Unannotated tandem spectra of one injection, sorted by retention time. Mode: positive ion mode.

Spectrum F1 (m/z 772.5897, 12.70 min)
[125.0017,450], [184.0753,10000], [185.0775,534], [629.5504,498], [768.5934,475], [769.5869,796], [770.6048,1361], [772.5826,1710]

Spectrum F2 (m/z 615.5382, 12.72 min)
[223.1352,1276], [473.3992,818], [569.4982,665], [571.5051,622], [573.5232,698], [612.5517,556], [612.5982,851], [613.4692,665], [613.5224,3501], [615.5334,10000]

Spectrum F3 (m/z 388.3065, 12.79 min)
[83.0854,745], [101.0675,842], [106.0658,10000], [107.0184,971], [107.0712,3333], [131.0040,809], [169.0866,777], [325.7277,1165], [354.2227,842], [388.3060,1521]

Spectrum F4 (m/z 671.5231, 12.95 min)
[263.1660,731], [307.1868,638], [308.1818,558], [347.2607,625], [668.4291,518], [668.4953,625], [668.5410,1782], [669.4196,745], [669.5115,3257], [671.5223,10000]

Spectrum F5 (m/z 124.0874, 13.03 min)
[83.0634,263], [124.0880,10000]

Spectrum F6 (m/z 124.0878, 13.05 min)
[112.0163,371], [124.0870,10000]

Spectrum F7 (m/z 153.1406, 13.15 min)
[76.9093,515], [124.0890,987], [153.1421,10000]

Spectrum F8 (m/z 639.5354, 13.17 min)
[119.0871,1357], [235.1340,1062], [275.1628,1062], [307.2690,1136], [346.2452,1383], [473.4339,1037], [601.5117,1062], [636.5232,4666], [637.5080,2074], [639.5341,10000]

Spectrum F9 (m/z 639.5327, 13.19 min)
[245.2273,1156], [282.2832,701], [298.2711,893], [527.4792,771], [619.5560,840], [619.6017,788], [636.5354,2715], [637.5049,1349], [637.5364,2207], [639.5338,10000]

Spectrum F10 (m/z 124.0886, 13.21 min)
[84.0580,499], [96.0438,341], [107.0605,243], [108.0638,255], [124.0880,10000]

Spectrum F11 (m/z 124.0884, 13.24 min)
[123.0921,969], [123.1187,426], [123.9627,439], [124.0414,2908], [124.0886,10000]

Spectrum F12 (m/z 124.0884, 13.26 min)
[123.0578,446], [123.0898,2101], [124.0396,4795], [124.0879,10000]

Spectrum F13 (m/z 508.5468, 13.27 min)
[200.2077,155], [239.2807,177], [254.2823,172], [257.2628,189], [284.2990,366], [481.3124,150], [494.8412,150], [506.5229,250], [506.5741,183], [508.5510,10000]

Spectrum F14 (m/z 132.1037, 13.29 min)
[86.0764,654], [86.0967,6743], [87.1010,934], [97.0123,374], [111.0147,623], [120.0215,592], [132.1035,10000]

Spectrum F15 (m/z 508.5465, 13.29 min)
[137.1358,242], [238.2703,172], [244.7832,154], [254.2864,154], [256.2664,722], [257.2699,210], [284.2978,149], [473.6505,154], [506.5373,270], [508.5479,10000]

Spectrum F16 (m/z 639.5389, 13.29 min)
[133.1060,717], [161.1339,892], [264.2708,769], [279.2790,717], [335.1878,717], [405.3647,699], [573.5232,1049], [636.5275,1888], [637.5081,2168], [639.5307,10000]

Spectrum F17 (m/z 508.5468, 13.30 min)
[172.1742,148], [180.1460,148], [256.2705,807], [268.1356,134], [282.2856,119], [284.2990,573], [397.3253,167], [492.4993,129], [502.9952,119], [508.5491,10000]

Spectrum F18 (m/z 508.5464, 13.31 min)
[100.0749,143], [116.1078,157], [173.0933,167], [256.2693,672], [284.2970,343], [295.7847,200], [494.4933,148], [505.5247,348], [506.5223,300], [508.5486,10000]

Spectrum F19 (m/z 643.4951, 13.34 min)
[175.1209,2632], [235.1327,2917], [275.1642,6890], [289.1729,3062], [346.2539,3733], [347.2557,5073], [640.5397,9043], [641.4759,6123], [641.5455,10000], [643.4950,6792]

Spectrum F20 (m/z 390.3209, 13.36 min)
[106.0659,10000], [107.0702,1920], [178.1694,840], [226.0422,1080], [277.7109,1400], [347.2202,560], [355.2675,1080], [390.3241,2881]

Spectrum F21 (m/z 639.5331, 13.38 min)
[163.1481,967], [249.1466,1002], [275.1630,760], [307.2614,812], [309.2819,812], [330.2556,1624], [331.2665,829], [347.2574,1554], [637.5151,2090], [639.5316,10000]

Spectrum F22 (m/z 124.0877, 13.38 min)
[111.5041,476], [124.0882,10000]

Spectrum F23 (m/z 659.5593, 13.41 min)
[656.5295,2305], [657.4459,422], [657.5444,10000], [659.5555,9448]

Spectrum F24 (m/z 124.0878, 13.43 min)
[81.0448,250], [124.0892,10000]

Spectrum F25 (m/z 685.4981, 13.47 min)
[249.1504,2369], [275.1669,8291], [291.1592,5122], [345.2444,2056], [361.2332,3066], [517.3884,2125], [682.5519,3032], [683.4922,3938], [683.5643,10000], [685.4961,7666]

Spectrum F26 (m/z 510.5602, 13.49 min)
[256.2744,331], [257.3130,383], [282.3159,340], [284.3001,819], [508.5470,8101], [510.5630,10000]

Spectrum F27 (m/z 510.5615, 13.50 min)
[256.2658,1078], [377.8934,410], [507.3456,474], [508.5522,9482], [510.5631,10000]

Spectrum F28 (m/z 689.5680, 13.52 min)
[223.1335,1600], [275.1656,1838], [279.1602,1062], [347.2594,1378], [685.5756,951], [686.5093,1648], [686.5712,1791], [687.5125,2140], [687.5435,3027], [689.5685,10000]

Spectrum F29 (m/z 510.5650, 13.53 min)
[135.1143,376], [256.2685,705], [311.1690,338], [363.7857,320], [385.8323,367], [490.3283,310], [507.3358,357], [508.5570,6841], [508.5800,7153], [510.5606,10000]

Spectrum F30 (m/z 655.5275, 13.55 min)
[282.2850,892], [300.3026,657], [344.2491,640], [344.9025,640], [573.5054,808], [638.6016,1061], [652.5115,1414], [652.6603,926], [653.5112,6699], [655.5315,10000]

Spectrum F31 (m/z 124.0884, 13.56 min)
[123.0743,182], [123.0915,374], [123.9652,232], [124.0415,3435], [124.0887,10000]

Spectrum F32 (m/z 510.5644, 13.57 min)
[254.2941,676], [256.2683,380], [256.2987,439], [282.3120,403], [284.3026,558], [492.5522,652], [508.4948,463], [508.5533,6406], [508.5846,7793], [510.5636,10000]

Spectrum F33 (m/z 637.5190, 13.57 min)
[95.0486,475], [111.0853,423], [295.2683,515], [305.2619,475], [330.2559,3660], [441.3815,674], [573.5056,648], [634.6458,964], [635.5056,1704], [637.5226,10000]

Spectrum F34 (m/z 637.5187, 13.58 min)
[95.0865,898], [246.1954,563], [264.2762,715], [273.1902,563], [330.2569,6484], [331.2520,1126], [387.2072,639], [574.5477,548], [635.4962,1278], [637.5212,10000]

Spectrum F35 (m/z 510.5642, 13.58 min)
[254.2863,496], [256.3056,359], [258.2869,359], [286.2995,447], [492.5551,369], [508.3026,331], [508.5038,496], [508.5528,5464], [508.5829,7617], [510.5652,10000]

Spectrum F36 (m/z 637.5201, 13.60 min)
[145.1113,435], [273.1875,587], [280.2689,395], [330.2560,2915], [331.2603,1053], [618.6016,425], [634.5137,709], [634.6503,476], [635.5058,1599], [637.5209,10000]

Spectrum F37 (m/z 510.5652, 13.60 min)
[254.2562,404], [255.2900,577], [256.2706,1085], [268.2929,462], [282.2829,450], [282.3199,473], [492.5656,762], [508.5499,8140], [508.5823,7046], [510.5636,10000]

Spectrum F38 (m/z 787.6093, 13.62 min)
[125.0014,485], [184.0762,10000], [185.0772,465], [783.5786,618], [783.8752,2313], [784.2161,1266], [784.5466,1080], [787.6082,1465]

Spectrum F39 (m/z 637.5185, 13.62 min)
[149.1225,224], [201.1566,224], [280.2619,256], [330.2578,1268], [331.2572,263], [573.5446,295], [634.6805,218], [635.4965,839], [635.5643,263], [637.5206,10000]

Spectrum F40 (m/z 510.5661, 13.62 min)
[180.1346,415], [256.2668,523], [256.3119,464], [282.3203,424], [286.3095,365], [487.3019,385], [492.5725,424], [508.5515,4888], [508.5886,6782], [510.5644,10000]

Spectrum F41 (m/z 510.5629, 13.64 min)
[85.1030,345], [254.2912,496], [256.2693,507], [286.3176,486], [480.7636,356], [492.5579,604], [493.5477,453], [508.5819,8135], [510.5625,10000]

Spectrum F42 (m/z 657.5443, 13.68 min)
[264.2687,765], [266.2915,437], [314.3041,470], [347.2625,437], [573.5310,568], [615.5428,426], [619.5619,699], [654.5206,1115], [655.5253,5869], [657.5427,10000]

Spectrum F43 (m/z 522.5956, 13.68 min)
[137.1432,668], [161.1378,686], [338.9203,722], [387.2354,596], [465.5357,541], [493.3338,578], [520.3724,541], [520.5515,596], [520.5953,1643], [522.6009,10000]

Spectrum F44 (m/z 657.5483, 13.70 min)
[261.2194,428], [282.2792,590], [348.2657,498], [538.5081,475], [619.5554,625], [654.4364,498], [654.5158,2917], [655.5259,6260], [655.6019,544], [657.5421,10000]

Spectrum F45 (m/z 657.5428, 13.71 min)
[195.0387,445], [282.2742,565], [300.2939,565], [523.3749,529], [573.5225,601], [611.4996,421], [638.6077,853], [654.5237,1659], [655.5280,5566], [657.5504,10000]

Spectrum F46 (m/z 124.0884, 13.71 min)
[123.0681,178], [123.0930,435], [123.9653,218], [124.0393,2966], [124.0886,10000]

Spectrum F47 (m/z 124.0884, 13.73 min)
[123.0912,529], [123.9628,333], [124.0419,2981], [124.0874,10000]

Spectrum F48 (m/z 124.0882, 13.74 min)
[123.0921,1824], [124.0417,2913], [124.0881,10000]

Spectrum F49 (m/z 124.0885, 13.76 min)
[123.0930,717], [124.0414,2715], [124.0881,10000]

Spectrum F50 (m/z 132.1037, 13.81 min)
[86.0959,5498], [87.0985,588], [100.0134,605], [121.9658,437], [132.1030,10000]

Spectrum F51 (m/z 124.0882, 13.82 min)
[123.0942,1481], [123.9654,247], [124.0406,2057], [124.0879,10000]

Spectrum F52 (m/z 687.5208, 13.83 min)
[223.1345,2844], [249.1496,7036], [277.1436,3713], [291.1577,5298], [347.2615,2874], [361.2347,2395], [684.5607,5327], [685.4550,3293], [685.5798,4790], [687.5171,10000]

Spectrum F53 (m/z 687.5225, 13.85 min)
[235.1242,4304], [236.1381,2996], [249.1477,10000], [277.1443,5444], [291.1601,4683], [347.2596,3713], [684.5601,8311], [685.4386,7046], [685.5682,6328], [687.5278,7344]

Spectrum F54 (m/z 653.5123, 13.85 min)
[154.0953,418], [282.2746,382], [309.0620,466], [344.2350,669], [347.2725,490], [632.0264,382], [635.5560,382], [650.5071,490], [651.4998,932], [653.5098,10000]

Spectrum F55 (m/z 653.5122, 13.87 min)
[165.0849,331], [233.1489,381], [247.1706,973], [250.2548,491], [260.0851,321], [264.2707,1194], [282.2750,582], [346.2525,1093], [651.5052,933], [653.5140,10000]

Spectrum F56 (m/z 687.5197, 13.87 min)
[235.1321,5781], [249.1509,7749], [277.1447,2108], [291.1588,6724], [361.2289,4644], [362.2387,2279], [685.4510,6836], [685.5145,2593], [685.5720,6865], [687.5227,10000]

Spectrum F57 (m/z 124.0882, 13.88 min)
[83.0615,230], [124.0887,10000]

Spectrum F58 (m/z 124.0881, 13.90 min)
[83.0638,126], [124.0881,10000]

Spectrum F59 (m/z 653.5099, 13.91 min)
[247.1742,866], [259.2039,380], [346.2487,591], [347.2599,687], [397.9542,391], [632.6434,391], [650.5716,496], [650.6401,486], [651.5052,517], [653.5111,10000]

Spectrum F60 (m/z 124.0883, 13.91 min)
[100.9463,165], [124.0873,10000]

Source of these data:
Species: Mus musculus
MS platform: maXis
Preparation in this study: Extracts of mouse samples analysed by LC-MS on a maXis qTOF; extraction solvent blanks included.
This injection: model: MUP-uPA; genotype: Cd8a knockout
Project: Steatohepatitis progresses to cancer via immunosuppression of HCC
